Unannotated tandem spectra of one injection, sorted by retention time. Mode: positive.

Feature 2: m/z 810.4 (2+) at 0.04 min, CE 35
TRACE (below 10%): [666.5,727.7,793.2,994.4,1165.5,1221.6,1222.6]
MINOR (10-30%): [665.9,722.6,788.1,1065.5,1164.5]
MAJOR (30-70%): [680.0]
DOMINANT (above 70% of base peak): [736.5]

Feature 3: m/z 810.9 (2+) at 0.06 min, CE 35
TRACE (below 10%): [727.7,737.4,793.2,994.4,1065.5,1165.6,1221.6]
MINOR (10-30%): [666.1,680.5,722.6,788.1,1164.5]
MAJOR (30-70%): [679.8]
DOMINANT (above 70% of base peak): [736.6]

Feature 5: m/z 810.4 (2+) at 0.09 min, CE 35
TRACE (below 10%): [681.0,727.9,737.5,793.5,1065.5,1165.5,1221.6]
MINOR (10-30%): [666.1,722.5,787.9,788.6,1164.5]
MAJOR (30-70%): [680.1]
DOMINANT (above 70% of base peak): [736.6]

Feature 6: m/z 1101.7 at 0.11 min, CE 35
TRACE (below 10%): [486.3,504.3,536.3,598.2,607.2,891.4,892.4,970.5,988.5]
MINOR (10-30%): [485.3,647.3,1043.4,1083.6]
DOMINANT (above 70% of base peak): [665.3]

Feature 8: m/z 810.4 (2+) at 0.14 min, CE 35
TRACE (below 10%): [665.9,666.5,727.7,737.5,793.6,1065.6,1165.6,1221.5]
MINOR (10-30%): [680.5,722.5,788.1,1164.5]
MAJOR (30-70%): [679.8]
DOMINANT (above 70% of base peak): [736.6]

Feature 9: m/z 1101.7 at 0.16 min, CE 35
TRACE (below 10%): [339.2,391.4,486.3,504.3,607.3,632.4,778.4,891.4,892.5]
MINOR (10-30%): [485.3,647.3,1043.4]
MAJOR (30-70%): [1083.6]
DOMINANT (above 70% of base peak): [665.3]

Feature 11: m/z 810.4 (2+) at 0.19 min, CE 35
TRACE (below 10%): [727.7,737.4,793.6,1065.5,1165.6,1221.6,1222.6]
MINOR (10-30%): [666.1,680.5,722.6,788.1,1164.5]
MAJOR (30-70%): [679.8]
DOMINANT (above 70% of base peak): [736.5]

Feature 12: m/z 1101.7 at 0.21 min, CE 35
TRACE (below 10%): [339.2,391.2,504.3,632.3,892.5,970.3,988.4]
MINOR (10-30%): [485.2,486.2,607.2,1043.4]
MAJOR (30-70%): [647.4,1083.6]
DOMINANT (above 70% of base peak): [665.3]

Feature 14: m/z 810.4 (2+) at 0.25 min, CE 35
TRACE (below 10%): [723.1,727.7,793.2,994.5,1065.4,1165.6,1221.6,1222.6]
MINOR (10-30%): [666.1,722.4,788.1,1164.6]
MAJOR (30-70%): [680.0]
DOMINANT (above 70% of base peak): [736.5]

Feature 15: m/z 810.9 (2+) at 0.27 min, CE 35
TRACE (below 10%): [681.0,789.0,994.5]
MINOR (10-30%): [666.1,722.6,788.1,793.4,1065.5,1164.5,1165.6,1221.5]
DOMINANT (above 70% of base peak): [680.0,736.4,737.0]

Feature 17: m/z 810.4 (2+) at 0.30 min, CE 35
TRACE (below 10%): [681.0,793.2,1065.4,1066.4,1221.5,1222.5]
MINOR (10-30%): [666.1,722.6,737.4,788.1,1164.5,1165.6]
MAJOR (30-70%): [680.0]
DOMINANT (above 70% of base peak): [736.6]

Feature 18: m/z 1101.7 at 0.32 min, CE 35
TRACE (below 10%): [339.2,486.3,607.3,632.4,834.3,891.4,892.4,988.5,1083.1]
MINOR (10-30%): [485.3,647.3,1043.4,1083.7]
DOMINANT (above 70% of base peak): [665.3]

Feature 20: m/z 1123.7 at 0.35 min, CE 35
TRACE (below 10%): [863.5,898.6,948.6,994.6,1037.6,1061.6,1066.6,1095.6]
MINOR (10-30%): [1105.7]
DOMINANT (above 70% of base peak): [1065.6]

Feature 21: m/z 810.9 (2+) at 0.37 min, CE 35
TRACE (below 10%): [727.8,994.5,1066.5,1221.6]
MINOR (10-30%): [666.1,722.6,788.2,793.6,1065.5,1164.5,1165.6]
DOMINANT (above 70% of base peak): [680.0,736.4,737.0]

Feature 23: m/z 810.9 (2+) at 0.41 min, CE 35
TRACE (below 10%): [787.9,793.2,1065.5,1221.6,1222.6]
MINOR (10-30%): [666.0,680.5,722.6,737.4,788.6,1164.5,1165.5]
MAJOR (30-70%): [679.9]
DOMINANT (above 70% of base peak): [736.6]

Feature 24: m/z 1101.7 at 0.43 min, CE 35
TRACE (below 10%): [339.3,486.3,504.4,834.5,891.6,892.4,970.6,988.5]
MINOR (10-30%): [485.3,607.3,647.4,1043.5,1083.6]
DOMINANT (above 70% of base peak): [665.3]

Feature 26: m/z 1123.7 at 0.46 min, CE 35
TRACE (below 10%): [863.4,898.6,948.6,994.6,1037.7,1061.6,1066.7,1095.6]
MINOR (10-30%): [1105.7]
DOMINANT (above 70% of base peak): [1065.6]

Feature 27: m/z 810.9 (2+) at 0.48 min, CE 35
TRACE (below 10%): [1222.5]
MINOR (10-30%): [666.1,722.4,723.0,787.9,788.7,793.5,1065.4,1164.5,1165.6,1221.5]
DOMINANT (above 70% of base peak): [680.0,736.4,737.0]

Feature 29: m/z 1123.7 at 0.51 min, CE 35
TRACE (below 10%): [863.5,898.5,948.7,994.6,1037.6,1061.7,1066.6,1095.6]
MINOR (10-30%): [1105.7]
DOMINANT (above 70% of base peak): [1065.6]

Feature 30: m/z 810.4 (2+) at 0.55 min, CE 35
TRACE (below 10%): [727.7,737.5,793.6,1065.5,1165.6,1221.5,1222.6]
MINOR (10-30%): [666.0,680.5,722.6,788.1,1164.5]
MAJOR (30-70%): [679.9]
DOMINANT (above 70% of base peak): [736.6]

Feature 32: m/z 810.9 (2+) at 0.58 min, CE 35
TRACE (below 10%): [665.8,666.5,727.6,793.2,1065.5,1221.6]
MINOR (10-30%): [680.5,722.6,737.4,788.1,1164.5,1165.6]
MAJOR (30-70%): [679.8]
DOMINANT (above 70% of base peak): [736.6]

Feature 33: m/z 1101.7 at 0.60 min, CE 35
TRACE (below 10%): [339.2,357.1,391.3,486.2,504.3,607.3,891.9,970.4]
MINOR (10-30%): [485.2,647.4,664.8,1043.4,1083.6]
DOMINANT (above 70% of base peak): [665.4]

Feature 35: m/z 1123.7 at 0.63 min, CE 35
TRACE (below 10%): [863.5,898.6,948.6,994.6,1037.6,1061.6,1066.6,1095.7,1106.6]
MINOR (10-30%): [1105.7]
DOMINANT (above 70% of base peak): [1065.6]

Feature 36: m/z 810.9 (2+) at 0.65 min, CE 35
TRACE (below 10%): [723.1,793.6,1222.6]
MINOR (10-30%): [666.1,722.4,1065.5,1164.5,1165.6,1221.6]
MAJOR (30-70%): [679.9,680.5,788.1]
DOMINANT (above 70% of base peak): [736.4,737.0]

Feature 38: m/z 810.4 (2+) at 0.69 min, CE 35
MINOR (10-30%): [665.8,666.5,722.3,723.1,787.8,788.6,793.3,1065.5,1165.5]
MAJOR (30-70%): [679.8,680.4,1164.5]
DOMINANT (above 70% of base peak): [736.3,737.0]

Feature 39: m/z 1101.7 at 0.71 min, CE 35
TRACE (below 10%): [339.3,391.3,486.3,504.4,598.5,607.4,891.6,892.4,970.5]
MINOR (10-30%): [485.3,647.3,1043.4,1083.6]
DOMINANT (above 70% of base peak): [665.3]

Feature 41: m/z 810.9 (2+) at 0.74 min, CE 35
TRACE (below 10%): [680.9,737.4,793.3,994.4,1065.5,1066.5,1165.6,1221.6]
MINOR (10-30%): [666.0,722.6,788.1,1164.5]
MAJOR (30-70%): [680.1]
DOMINANT (above 70% of base peak): [736.6]

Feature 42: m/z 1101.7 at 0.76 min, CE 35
TRACE (below 10%): [339.2,391.2,486.3,504.3,514.3,607.3,891.4,892.5,970.5]
MINOR (10-30%): [485.3,647.4,1043.5]
MAJOR (30-70%): [1083.6]
DOMINANT (above 70% of base peak): [665.3]

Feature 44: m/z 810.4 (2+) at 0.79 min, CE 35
TRACE (below 10%): [665.9,727.9,737.5,788.6,793.2,1065.5,1165.5,1221.5]
MINOR (10-30%): [679.8,680.4,722.6,787.8,1164.5]
DOMINANT (above 70% of base peak): [736.6]

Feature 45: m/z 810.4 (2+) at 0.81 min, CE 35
TRACE (below 10%): [727.8,793.2,994.5,1065.5,1066.6,1165.6,1221.6,1222.7]
MINOR (10-30%): [666.1,722.6,788.1,1164.5]
MAJOR (30-70%): [680.0]
DOMINANT (above 70% of base peak): [736.5]

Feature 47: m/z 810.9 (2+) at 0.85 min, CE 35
TRACE (below 10%): [665.9,666.5,681.0,722.4,793.2,1065.5,1221.6,1222.7]
MINOR (10-30%): [737.4,788.1,1164.5,1165.6]
MAJOR (30-70%): [680.0]
DOMINANT (above 70% of base peak): [736.6]

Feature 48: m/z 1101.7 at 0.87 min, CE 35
TRACE (below 10%): [486.3,504.4,607.3,637.4,834.3,891.3,892.4,970.5,988.4]
MINOR (10-30%): [485.3,1043.4,1083.6]
MAJOR (30-70%): [647.3]
DOMINANT (above 70% of base peak): [665.3]

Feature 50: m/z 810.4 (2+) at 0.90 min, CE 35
TRACE (below 10%): [727.7,792.8,793.5,994.4,1165.6,1221.5,1222.6]
MINOR (10-30%): [666.0,722.5,788.1,1065.5,1164.6]
MAJOR (30-70%): [680.0]
DOMINANT (above 70% of base peak): [736.5]

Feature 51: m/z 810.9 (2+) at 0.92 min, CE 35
TRACE (below 10%): [681.1,727.7]
MINOR (10-30%): [666.2,722.4,723.0,788.1,793.2,1065.5,1165.6,1221.5]
MAJOR (30-70%): [1164.5]
DOMINANT (above 70% of base peak): [680.1,736.3,737.0]

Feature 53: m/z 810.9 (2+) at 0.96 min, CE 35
TRACE (below 10%): [680.9,728.1,737.4,793.1,1065.5,1221.6,1222.6]
MINOR (10-30%): [666.1,722.6,788.1,1164.5,1165.6]
MAJOR (30-70%): [680.0]
DOMINANT (above 70% of base peak): [736.6]

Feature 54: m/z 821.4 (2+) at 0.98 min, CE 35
MINOR (10-30%): [478.3,676.9,733.6,799.2,1170.5]
MAJOR (30-70%): [668.5,739.0,804.2,1133.5,1169.5,1226.5,1246.6]
DOMINANT (above 70% of base peak): [682.5,812.8]

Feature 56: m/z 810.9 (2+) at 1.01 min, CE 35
TRACE (below 10%): [681.0,722.4,723.0,737.4,788.5,793.2,1065.5,1165.6,1221.6]
MINOR (10-30%): [666.1,787.9,1164.5]
MAJOR (30-70%): [680.0]
DOMINANT (above 70% of base peak): [736.6]

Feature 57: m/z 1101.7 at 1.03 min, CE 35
TRACE (below 10%): [339.3,372.2,486.4,514.1,891.5,892.3,970.4,988.6]
MINOR (10-30%): [485.4,607.4,647.3,1043.4,1083.6]
DOMINANT (above 70% of base peak): [665.3]

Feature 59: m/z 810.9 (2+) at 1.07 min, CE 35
TRACE (below 10%): [737.5,793.6,994.5,1065.5,1066.6,1165.6,1221.6,1222.6]
MINOR (10-30%): [666.1,722.6,788.1,1164.6]
MAJOR (30-70%): [680.1]
DOMINANT (above 70% of base peak): [736.6]

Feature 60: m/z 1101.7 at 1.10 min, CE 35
TRACE (below 10%): [339.3,486.2,504.3,598.2,607.3,891.5,892.3,970.5,988.4]
MINOR (10-30%): [485.3,647.3,1043.5,1083.5]
DOMINANT (above 70% of base peak): [665.3]

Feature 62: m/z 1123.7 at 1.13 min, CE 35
TRACE (below 10%): [863.4,898.5,948.6,994.6,1037.6,1061.7,1066.7,1095.7]
MINOR (10-30%): [1105.7]
DOMINANT (above 70% of base peak): [1065.6]

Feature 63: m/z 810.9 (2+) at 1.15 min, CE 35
TRACE (below 10%): [727.8,788.5,793.1,1065.5,1066.5,1165.6,1221.6,1222.6]
MINOR (10-30%): [666.1,722.7,787.9,1164.5]
MAJOR (30-70%): [680.1]
DOMINANT (above 70% of base peak): [736.6]

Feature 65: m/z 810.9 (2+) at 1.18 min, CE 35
TRACE (below 10%): [665.9,666.5,722.4,723.0,737.4,788.6,1065.5,1165.6,1221.6]
MINOR (10-30%): [679.8,680.5,787.9,1164.6]
DOMINANT (above 70% of base peak): [736.6]

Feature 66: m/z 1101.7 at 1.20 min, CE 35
TRACE (below 10%): [339.2,486.2,504.3,632.3,891.3,892.3,970.4,988.5]
MINOR (10-30%): [485.4,607.4,647.2,1043.4]
MAJOR (30-70%): [1083.6]
DOMINANT (above 70% of base peak): [665.4]

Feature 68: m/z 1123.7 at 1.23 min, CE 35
TRACE (below 10%): [863.4,898.5,948.7,994.6,1037.6,1061.8,1066.7,1095.6,1106.7]
MINOR (10-30%): [1105.7]
DOMINANT (above 70% of base peak): [1065.6]

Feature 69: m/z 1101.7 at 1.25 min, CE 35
TRACE (below 10%): [339.3,391.4,486.3,598.5,632.3,834.3,891.5,892.4]
MINOR (10-30%): [485.3,607.3,647.3,1043.5]
MAJOR (30-70%): [1083.6]
DOMINANT (above 70% of base peak): [665.3]

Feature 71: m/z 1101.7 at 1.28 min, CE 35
TRACE (below 10%): [339.1,391.1,486.3,504.5,607.4,619.3,632.3,891.3,970.5]
MINOR (10-30%): [485.3,1043.5]
MAJOR (30-70%): [647.4,1083.7]
DOMINANT (above 70% of base peak): [665.3]

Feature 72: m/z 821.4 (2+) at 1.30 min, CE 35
MINOR (10-30%): [682.9,702.0,725.1,1133.5,1169.4,1170.5,1226.4,1247.6]
MAJOR (30-70%): [668.5,682.2,799.2,804.3,1246.6]
DOMINANT (above 70% of base peak): [812.7]

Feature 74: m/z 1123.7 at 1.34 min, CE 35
TRACE (below 10%): [863.7,898.5,948.6,994.6,1037.6,1061.7,1066.7,1095.6,1106.8]
MINOR (10-30%): [1105.7]
DOMINANT (above 70% of base peak): [1065.6]

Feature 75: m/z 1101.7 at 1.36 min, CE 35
TRACE (below 10%): [339.2,486.3,504.2,514.2,632.3,891.6,892.4,970.5]
MINOR (10-30%): [485.3,607.3,647.4,1043.4,1083.7]
DOMINANT (above 70% of base peak): [665.3]

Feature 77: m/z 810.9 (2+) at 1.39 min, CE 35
TRACE (below 10%): [666.5,722.4,728.0]
MINOR (10-30%): [665.8,723.1,788.1,793.6,1065.5,1164.5,1165.6,1221.6]
DOMINANT (above 70% of base peak): [680.0,736.4,737.0]

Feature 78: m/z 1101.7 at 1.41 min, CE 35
TRACE (below 10%): [339.4,391.5,486.4,607.4,619.3,632.4,712.3,891.5]
MINOR (10-30%): [892.4]
MAJOR (30-70%): [485.3,647.3,1043.4,1083.6]
DOMINANT (above 70% of base peak): [665.4]

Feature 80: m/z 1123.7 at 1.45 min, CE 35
TRACE (below 10%): [863.5,898.5,948.6,994.6,1037.6,1061.6,1066.6,1095.7]
MINOR (10-30%): [1105.7]
DOMINANT (above 70% of base peak): [1065.6]

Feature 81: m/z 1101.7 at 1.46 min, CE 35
TRACE (below 10%): [339.2,504.3,632.3,873.5,891.3,892.3,988.5]
MINOR (10-30%): [485.3,486.3,607.4,647.3,1043.4,1083.6]
DOMINANT (above 70% of base peak): [665.3]

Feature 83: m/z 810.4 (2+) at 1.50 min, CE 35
TRACE (below 10%): [680.9,727.7,793.2,1065.4,1221.6,1222.6]
MINOR (10-30%): [666.0,722.6,737.4,788.1,1164.5,1165.5]
MAJOR (30-70%): [680.1]
DOMINANT (above 70% of base peak): [736.6]

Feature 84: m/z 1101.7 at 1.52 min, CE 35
TRACE (below 10%): [339.1,486.3,504.4,514.3,607.4,873.4,891.4,892.3,988.5]
MINOR (10-30%): [485.3,647.2,1043.5,1083.6]
DOMINANT (above 70% of base peak): [665.3]

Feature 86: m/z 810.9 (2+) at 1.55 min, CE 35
TRACE (below 10%): [681.0,727.9,793.3,1065.5,1221.5,1222.7]
MINOR (10-30%): [666.1,722.6,737.4,788.1,1164.5,1165.5]
MAJOR (30-70%): [680.0]
DOMINANT (above 70% of base peak): [736.6]

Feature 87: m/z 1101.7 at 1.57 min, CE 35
TRACE (below 10%): [504.3,514.3,632.3,891.4,892.3,970.4,1083.1]
MINOR (10-30%): [485.3,486.2,607.5,1043.6,1083.7]
MAJOR (30-70%): [647.3]
DOMINANT (above 70% of base peak): [665.3]

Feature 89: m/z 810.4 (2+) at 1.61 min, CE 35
TRACE (below 10%): [727.7,792.7,793.5,994.4,1065.5,1165.5,1221.5,1222.6]
MINOR (10-30%): [666.1,722.6,788.1,1164.5]
MAJOR (30-70%): [680.0]
DOMINANT (above 70% of base peak): [736.5]

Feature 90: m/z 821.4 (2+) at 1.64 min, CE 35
MINOR (10-30%): [676.9,813.5,1227.5]
MAJOR (30-70%): [733.7,738.8,799.1,804.2,1133.5,1169.5,1226.5,1246.6]
DOMINANT (above 70% of base peak): [668.5,682.5,812.6]

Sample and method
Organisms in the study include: Glycyrrhiza glabra, Glycyrrhiza pallidiflora, Glycyrrhiza uralensis
MS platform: LTQ-FT (Thermo Fisher Scientific)
Run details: organism: Glycyrrhiza glabra; isolate: KDRI2022_SE34_GG0001; tissue: leaf
Project: Comparison of leaf metabolits among Glycyrrhiza species
